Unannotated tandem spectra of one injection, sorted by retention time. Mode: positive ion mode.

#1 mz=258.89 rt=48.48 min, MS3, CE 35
DOMINANT (over 70%): 241.0971. TRACE (up to 10%): 96.9185,212.8916.

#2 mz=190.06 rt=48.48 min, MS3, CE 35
DOMINANT (over 70%): 172.0523. MINOR (10 to 30%): 118.9804. TRACE (up to 10%): 119.9520,131.0244,145.1382,148.0754,157.1524,162.1708,173.0997.

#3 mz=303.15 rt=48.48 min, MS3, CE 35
DOMINANT (over 70%): 190.1335. MAJOR (30 to 70%): 285.3084. TRACE (up to 10%): 172.0283,217.1410,258.2064,286.3198.

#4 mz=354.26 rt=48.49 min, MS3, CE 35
DOMINANT (over 70%): 205.0495. MAJOR (30 to 70%): 149.9927,309.2649. MINOR (10 to 30%): 132.9826,207.0915,291.0950,336.1520. TRACE (up to 10%): 119.9096,177.0863,223.1343.

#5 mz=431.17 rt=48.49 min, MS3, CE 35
DOMINANT (over 70%): 403.1618. MAJOR (30 to 70%): 386.0825. MINOR (10 to 30%): 318.1692. TRACE (up to 10%): 284.2705,346.1582,356.2762,357.9417.

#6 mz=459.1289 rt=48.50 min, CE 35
DOMINANT (over 70%): 255.0901.

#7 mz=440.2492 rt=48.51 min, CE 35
DOMINANT (over 70%): 295.0462. MAJOR (30 to 70%): 258.8903. MINOR (10 to 30%): 162.9080,240.8908,243.0946,276.9991. TRACE (up to 10%): 216.8200,273.0770,312.8832,404.7849.

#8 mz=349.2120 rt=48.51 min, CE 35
DOMINANT (over 70%): 190.0598. TRACE (up to 10%): 303.1091,331.2629.

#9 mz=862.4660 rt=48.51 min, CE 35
DOMINANT (over 70%): 844.5572. MAJOR (30 to 70%): 580.0524,713.3350,715.6137,716.3069,719.3035,738.2382,818.9440. MINOR (10 to 30%): 285.7811,798.9622.

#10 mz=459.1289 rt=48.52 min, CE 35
DOMINANT (over 70%): 255.0969. MINOR (10 to 30%): 256.0937.

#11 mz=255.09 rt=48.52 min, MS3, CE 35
DOMINANT (over 70%): 198.9941. MAJOR (30 to 70%): 136.9980,227.0678. MINOR (10 to 30%): 237.1294. TRACE (up to 10%): 144.9809,148.8356,165.0933,180.9256,209.0863,226.2329.

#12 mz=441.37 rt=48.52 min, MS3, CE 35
DOMINANT (over 70%): 413.2595.

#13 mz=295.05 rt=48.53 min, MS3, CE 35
DOMINANT (over 70%): 258.8660. MAJOR (30 to 70%): 216.8531,276.8973. MINOR (10 to 30%): 144.8965,162.8108,198.9960,240.8516. TRACE (up to 10%): 126.8962,222.9429.

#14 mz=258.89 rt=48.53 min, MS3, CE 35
DOMINANT (over 70%): 241.0342. MAJOR (30 to 70%): 222.9645. MINOR (10 to 30%): 168.9277. TRACE (up to 10%): 131.0728,210.8459.

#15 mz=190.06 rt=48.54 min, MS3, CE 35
DOMINANT (over 70%): 172.0609. MINOR (10 to 30%): 118.9902. TRACE (up to 10%): 119.9848,131.0255,145.1397,156.9861,162.0856,173.0401.

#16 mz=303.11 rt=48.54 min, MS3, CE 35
DOMINANT (over 70%): 190.1091. MINOR (10 to 30%): 285.2496. TRACE (up to 10%): 172.2678,258.1083,258.8705,286.2858.

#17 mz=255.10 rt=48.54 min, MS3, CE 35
DOMINANT (over 70%): 199.0542. MAJOR (30 to 70%): 136.9447,227.0735. MINOR (10 to 30%): 237.1305. TRACE (up to 10%): 144.9066,181.1302,185.0654,200.0853,209.1198,228.1362.

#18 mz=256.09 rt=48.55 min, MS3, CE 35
DOMINANT (over 70%): 199.9791. MAJOR (30 to 70%): 136.9262,228.1505. MINOR (10 to 30%): 199.1878,226.9743,238.1480. TRACE (up to 10%): 138.0110,145.0284,146.0683,165.9680.

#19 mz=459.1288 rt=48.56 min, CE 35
DOMINANT (over 70%): 255.0782.

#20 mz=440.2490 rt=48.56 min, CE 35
DOMINANT (over 70%): 294.8875. MAJOR (30 to 70%): 258.9517. MINOR (10 to 30%): 276.9616. TRACE (up to 10%): 162.8963,216.9308,225.1664,241.1010,243.0981,272.8921,404.8399.

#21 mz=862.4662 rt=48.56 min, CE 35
DOMINANT (over 70%): 601.2925,844.0610,844.8401. MAJOR (30 to 70%): 610.1949,658.3992,682.5709,688.7173,731.5394,786.4222,842.6927.

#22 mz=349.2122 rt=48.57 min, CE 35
DOMINANT (over 70%): 190.0690. TRACE (up to 10%): 303.2356,331.3013.

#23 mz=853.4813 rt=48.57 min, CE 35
DOMINANT (over 70%): 835.4553. MAJOR (30 to 70%): 722.4446,752.8636. MINOR (10 to 30%): 666.6508,688.4277,704.4169,706.7990,714.4305,834.5760,836.5656.

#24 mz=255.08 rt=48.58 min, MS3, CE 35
DOMINANT (over 70%): 199.0309. MAJOR (30 to 70%): 136.9752,227.0382. MINOR (10 to 30%): 144.9961,237.0820. TRACE (up to 10%): 133.0950,181.0004,185.0590,209.1557,211.1332.

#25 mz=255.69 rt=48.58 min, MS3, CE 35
DOMINANT (over 70%): 199.1478. MAJOR (30 to 70%): 136.9201,227.0324. MINOR (10 to 30%): 237.1106. TRACE (up to 10%): 145.0003,157.0047,185.0599,209.0740,211.1693.

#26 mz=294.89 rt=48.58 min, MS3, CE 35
DOMINANT (over 70%): 258.9922. MINOR (10 to 30%): 144.8866,162.9211,216.9071,277.0524. TRACE (up to 10%): 126.8062,133.9636,222.9201,241.0077,275.9386.

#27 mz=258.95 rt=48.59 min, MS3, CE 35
DOMINANT (over 70%): 240.9979. MAJOR (30 to 70%): 222.9436. MINOR (10 to 30%): 74.5237,121.1613,162.4089,192.9617,198.9549. TRACE (up to 10%): 114.3341,213.0158.

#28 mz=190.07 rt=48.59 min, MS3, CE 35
DOMINANT (over 70%): 172.0408. MINOR (10 to 30%): 119.1071,162.0961. TRACE (up to 10%): 118.4367,131.0302,144.9833,155.0807,157.0825,173.1017.

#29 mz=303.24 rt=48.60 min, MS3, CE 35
DOMINANT (over 70%): 190.0714. MINOR (10 to 30%): 285.3632. TRACE (up to 10%): 172.2346,188.0859,258.2982,286.3866.

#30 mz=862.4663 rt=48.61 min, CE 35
DOMINANT (over 70%): 844.5413. MAJOR (30 to 70%): 610.3883,697.4257,713.4756,730.2661,731.2972,843.9019. MINOR (10 to 30%): 609.4178,716.5029,796.3733.

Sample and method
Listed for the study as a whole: food metagenome, blank sample
Acquired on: LTQ-FT (Thermo Fisher Scientific)
Sample: organism: food metagenome; food: Natto
Dataset: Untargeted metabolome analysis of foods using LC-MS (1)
